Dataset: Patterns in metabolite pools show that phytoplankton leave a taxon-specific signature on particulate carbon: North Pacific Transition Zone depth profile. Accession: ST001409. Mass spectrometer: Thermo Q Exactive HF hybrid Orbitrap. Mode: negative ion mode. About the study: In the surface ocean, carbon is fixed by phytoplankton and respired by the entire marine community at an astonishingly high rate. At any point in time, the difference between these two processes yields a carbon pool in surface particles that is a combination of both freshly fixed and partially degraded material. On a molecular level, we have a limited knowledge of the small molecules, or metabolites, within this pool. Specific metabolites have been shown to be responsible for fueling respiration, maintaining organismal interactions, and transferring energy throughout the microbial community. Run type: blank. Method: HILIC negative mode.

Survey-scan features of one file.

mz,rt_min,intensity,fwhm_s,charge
138.019,5.82,1.4e5,24,-
141.030,5.82,9.1e4,8,-
132.056,5.84,3.2e5,4,-
180.090,5.84,2.1e5,26,-
143.034,5.84,2.1e5,73,-
61.010,5.86,2.4e5,10,-
227.549,5.87,2.3e5,20,-
60.979,5.90,2.7e5,34,-
182.049,5.90,1.7e5,24,-
89.023,5.90,1.3e5,7,-
164.071,5.92,2.0e5,17,-
109.040,5.93,4.7e5,12,-
72.992,5.93,1.3e5,24,-
238.109,5.96,2.2e5,50,-
284.268,5.98,2.0e5,19,-
227.202,5.98,1.7e5,36,-
61.027,5.99,3.6e5,37,-
145.051,6.05,1.8e5,9,-
213.073,6.05,1.4e5,83,-
199.170,6.07,1.1e5,6,-
151.039,6.07,9.6e4,8,-
60.974,6.08,2.0e5,21,-
328.906,6.08,1.5e5,20,-
61.037,6.10,1.8e5,9,-
98.024,6.10,1.2e5,30,-
64.000,6.11,1.4e5,7,-
61.998,6.13,2.0e5,8,-
250.037,6.14,1.3e5,16,-
80.011,6.14,1.1e5,8,-
107.035,6.16,2.7e5,9,-
61.010,6.16,2.1e5,32,-
95.979,6.17,1.4e5,19,-
355.099,6.19,1.8e5,17,-
348.870,6.19,1.6e5,25,-
338.910,6.19,1.2e5,9,-
249.971,6.20,9.5e4,8,-
60.980,6.22,2.3e5,15,-
241.997,6.23,1.5e5,6,-
138.019,6.23,8.8e4,14,-
132.056,6.25,4.6e5,4,-
